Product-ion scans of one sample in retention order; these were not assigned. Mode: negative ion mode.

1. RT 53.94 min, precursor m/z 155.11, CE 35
ms2 = {58.87: 189, 83.02: 71, 110.86: 34, 136.93: 999}

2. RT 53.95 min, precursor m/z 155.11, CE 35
ms2 = {58.87: 138, 82.86: 47, 137.04: 999, 155.12: 49}

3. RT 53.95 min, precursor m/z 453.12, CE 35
ms2 = {254.04: 53, 271.01: 65, 364.18: 61, 365.20: 897, 367.17: 76, 408.33: 309, 409.22: 999, 410.24: 40, 434.59: 49, 435.32: 218}

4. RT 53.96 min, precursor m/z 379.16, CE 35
ms2 = {259.13: 999, 360.47: 39}

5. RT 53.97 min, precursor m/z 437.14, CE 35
ms2 = {237.11: 68, 255.02: 59, 347.22: 34, 349.28: 163, 375.27: 85, 393.23: 694, 394.20: 62, 419.19: 999, 420.22: 82}

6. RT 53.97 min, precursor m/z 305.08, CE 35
ms2 = {96.82: 63, 112.94: 88, 125.01: 212, 126.99: 80, 142.99: 299, 160.96: 141, 196.78: 68, 214.96: 171, 217.19: 66, 218.93: 64, 224.35: 77, 227.10: 73, 243.33: 72, 261.05: 174, 269.13: 276, 275.16: 93, 286.23: 983, 287.17: 999}

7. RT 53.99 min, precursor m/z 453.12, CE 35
ms2 = {254.09: 58, 271.09: 34, 351.13: 31, 364.42: 87, 365.24: 798, 366.50: 40, 367.25: 56, 408.47: 249, 409.25: 999, 434.36: 41, 435.25: 190}

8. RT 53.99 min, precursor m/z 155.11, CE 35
ms2 = {58.88: 85, 70.95: 34, 82.78: 31, 137.02: 999}

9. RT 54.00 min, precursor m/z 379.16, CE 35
ms2 = {259.12: 999, 335.26: 31, 360.36: 63, 361.16: 59}

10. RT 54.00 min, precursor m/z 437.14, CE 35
ms2 = {237.12: 59, 255.08: 42, 347.25: 35, 349.28: 151, 367.31: 32, 375.24: 88, 393.24: 674, 394.21: 42, 419.25: 999, 420.28: 60}

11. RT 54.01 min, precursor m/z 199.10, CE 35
ms2 = {138.08: 191, 155.13: 129, 156.07: 999, 182.02: 130}

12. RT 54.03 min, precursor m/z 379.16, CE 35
ms2 = {199.17: 51, 259.20: 999, 320.95: 46, 335.14: 42, 343.25: 35, 360.24: 73, 361.24: 121}

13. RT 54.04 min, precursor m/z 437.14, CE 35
ms2 = {237.13: 70, 253.10: 36, 255.17: 80, 347.29: 48, 349.23: 181, 375.35: 89, 393.23: 714, 394.19: 54, 419.20: 999, 420.23: 65}

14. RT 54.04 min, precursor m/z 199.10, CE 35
ms2 = {137.17: 33, 138.11: 166, 155.11: 110, 156.05: 999, 182.10: 133}

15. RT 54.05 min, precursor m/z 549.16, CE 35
ms2 = {368.39: 52, 377.40: 83, 385.15: 74, 387.22: 91, 406.46: 49, 423.57: 61, 433.29: 62, 449.49: 54, 474.55: 55, 485.47: 84, 491.21: 51, 500.39: 193, 503.29: 999, 505.14: 292, 506.14: 65, 529.35: 111, 530.99: 752, 531.84: 133}

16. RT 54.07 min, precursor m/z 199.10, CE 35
ms2 = {138.13: 206, 155.17: 156, 156.05: 999, 182.16: 129}

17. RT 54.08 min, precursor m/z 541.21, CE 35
ms2 = {199.07: 76, 241.14: 56, 323.15: 79, 341.10: 182, 345.66: 84, 346.39: 77, 360.14: 113, 379.41: 285, 479.32: 87, 495.09: 137, 497.26: 142, 498.11: 108, 503.38: 77, 505.13: 74, 511.27: 70, 521.59: 90, 523.23: 999, 524.03: 113}

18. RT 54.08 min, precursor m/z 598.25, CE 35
ms2 = {332.44: 41, 342.26: 212, 358.23: 76, 436.32: 41, 452.43: 269, 462.34: 999, 478.36: 878, 553.51: 37, 554.40: 42}

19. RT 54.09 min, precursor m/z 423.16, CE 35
ms2 = {241.13: 88, 259.11: 97, 309.13: 34, 355.35: 43, 361.27: 71, 377.15: 32, 379.19: 373, 380.33: 60, 387.28: 31, 405.16: 999, 406.33: 188}

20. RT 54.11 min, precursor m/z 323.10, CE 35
ms2 = {100.96: 251, 113.00: 316, 124.98: 83, 131.01: 63, 143.07: 339, 158.88: 64, 160.93: 999, 178.99: 200, 203.12: 136, 215.03: 68, 221.07: 216, 233.09: 826, 235.13: 109, 275.11: 114, 277.14: 124, 279.19: 63, 293.17: 64, 305.12: 410}

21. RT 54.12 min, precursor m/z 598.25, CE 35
ms2 = {316.26: 42, 342.29: 161, 358.26: 138, 436.37: 82, 452.43: 376, 462.36: 999, 478.27: 840, 553.34: 32}

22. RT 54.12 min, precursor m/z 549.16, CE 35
ms2 = {168.04: 54, 323.21: 63, 368.97: 103, 370.44: 72, 386.11: 53, 424.42: 36, 485.81: 70, 486.50: 84, 494.26: 109, 501.37: 38, 503.30: 999, 504.69: 163, 505.54: 262, 513.27: 69, 527.38: 114, 530.29: 149, 531.24: 244, 549.01: 53}

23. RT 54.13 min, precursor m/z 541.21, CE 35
ms2 = {287.03: 59, 334.97: 73, 339.33: 105, 341.12: 166, 359.58: 106, 404.99: 68, 409.22: 54, 422.14: 48, 423.44: 51, 445.32: 83, 450.95: 56, 460.69: 77, 467.51: 49, 481.10: 55, 483.28: 111, 497.26: 101, 503.39: 90, 523.28: 999}

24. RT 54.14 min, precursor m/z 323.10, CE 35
ms2 = {100.97: 235, 112.99: 348, 119.02: 55, 124.96: 46, 142.94: 273, 155.08: 44, 160.90: 999, 178.93: 231, 203.10: 119, 220.98: 157, 233.11: 766, 234.98: 60, 263.10: 56, 275.07: 62, 277.07: 99, 279.14: 90, 293.08: 105, 305.07: 410}

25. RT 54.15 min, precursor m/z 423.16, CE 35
ms2 = {241.15: 114, 259.06: 110, 309.20: 38, 355.20: 31, 361.36: 101, 378.49: 49, 379.24: 418, 380.32: 36, 387.16: 31, 403.18: 30, 405.16: 999, 406.22: 198}

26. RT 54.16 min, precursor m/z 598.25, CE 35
ms2 = {316.31: 40, 332.12: 35, 342.22: 125, 358.19: 123, 436.34: 95, 452.32: 283, 462.34: 752, 478.28: 999, 580.37: 37}

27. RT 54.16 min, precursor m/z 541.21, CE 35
ms2 = {199.18: 116, 255.11: 67, 262.47: 70, 270.43: 83, 283.16: 70, 297.12: 56, 321.44: 82, 341.05: 114, 358.22: 177, 410.49: 131, 445.26: 141, 455.73: 63, 497.26: 212, 498.31: 54, 503.18: 298, 505.35: 54, 523.41: 999, 526.28: 94}

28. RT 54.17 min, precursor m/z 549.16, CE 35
ms2 = {281.11: 66, 323.18: 83, 326.37: 52, 345.35: 51, 375.15: 55, 380.10: 82, 399.33: 73, 405.12: 74, 416.39: 78, 423.24: 105, 443.63: 83, 452.79: 129, 487.18: 65, 503.23: 999, 505.15: 91, 513.00: 67, 530.64: 332, 531.33: 400}

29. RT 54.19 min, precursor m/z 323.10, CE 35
ms2 = {100.96: 204, 112.99: 329, 125.04: 86, 143.01: 274, 160.98: 999, 166.92: 55, 179.00: 161, 203.03: 163, 215.20: 57, 220.98: 159, 233.00: 906, 235.12: 71, 263.13: 59, 275.13: 83, 277.00: 124, 279.05: 63, 293.15: 71, 305.22: 373}

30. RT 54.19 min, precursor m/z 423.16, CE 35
ms2 = {223.00: 35, 241.11: 108, 259.14: 130, 309.25: 31, 327.22: 31, 337.09: 48, 355.29: 33, 361.22: 100, 378.20: 45, 379.26: 446, 380.28: 107, 387.31: 73, 403.12: 32, 404.60: 179, 405.25: 999, 406.19: 256}

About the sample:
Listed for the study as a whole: food metagenome, blank sample
MS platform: LTQ-FT (Thermo Fisher Scientific)
Sample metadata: organism: food metagenome; food: Honey
Dataset: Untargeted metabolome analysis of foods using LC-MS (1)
